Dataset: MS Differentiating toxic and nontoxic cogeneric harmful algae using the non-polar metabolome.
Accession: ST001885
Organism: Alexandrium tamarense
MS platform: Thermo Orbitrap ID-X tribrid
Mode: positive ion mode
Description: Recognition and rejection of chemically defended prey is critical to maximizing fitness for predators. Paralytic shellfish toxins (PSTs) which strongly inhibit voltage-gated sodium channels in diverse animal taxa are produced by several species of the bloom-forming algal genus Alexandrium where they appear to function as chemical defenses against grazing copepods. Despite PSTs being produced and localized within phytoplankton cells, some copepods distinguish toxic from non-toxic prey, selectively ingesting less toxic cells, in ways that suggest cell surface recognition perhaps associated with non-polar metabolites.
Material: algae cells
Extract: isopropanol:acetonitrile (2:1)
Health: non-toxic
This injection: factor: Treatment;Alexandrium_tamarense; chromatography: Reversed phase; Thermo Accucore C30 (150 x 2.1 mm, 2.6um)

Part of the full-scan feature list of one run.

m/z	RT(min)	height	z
1456.070	6.65	3.7e5	1
878.687	6.66	3.5e6	1
798.640	6.66	2.7e6	1
1250.917	6.66	1.8e6	1
876.672	6.66	1.2e6	1
1142.953	6.66	1.1e6	1
967.616	6.66	1.0e6	1
1200.901	6.66	9.5e5	1
903.563	6.66	8.2e5	-
1054.721	6.66	6.7e5	1
854.687	6.66	6.4e5	1
1121.691	6.66	6.4e5	1
1097.753	6.66	6.0e5	1
822.682	6.66	5.9e5	1
802.656	6.66	5.5e5	1
862.656	6.66	4.2e5	1
764.640	6.66	4.2e5	-
946.714	6.66	4.1e5	1
1148.870	6.66	4.1e5	-
1099.709	6.67	2.4e6	1
800.604	6.67	2.2e6	1
862.713	6.67	1.7e6	1
956.734	6.67	1.2e6	1
1092.771	6.67	9.9e5	1
1144.802	6.67	8.1e5	1
1659.156	6.67	7.9e5	2
972.729	6.67	7.7e5	1
618.525	6.67	5.8e5	1
818.630	6.67	5.7e5	1
1178.848	6.67	4.3e5	1
730.598	6.67	4.2e5	-
942.740	6.67	4.1e5	-
844.703	6.67	3.7e5	-
904.703	6.68	2.3e6	1
970.771	6.68	6.7e5	1
858.656	6.68	6.1e5	1
910.713	6.68	5.9e5	1
924.729	6.68	4.3e5	1
1000.760	6.68	3.8e5	1
934.692	6.69	2.4e6	1
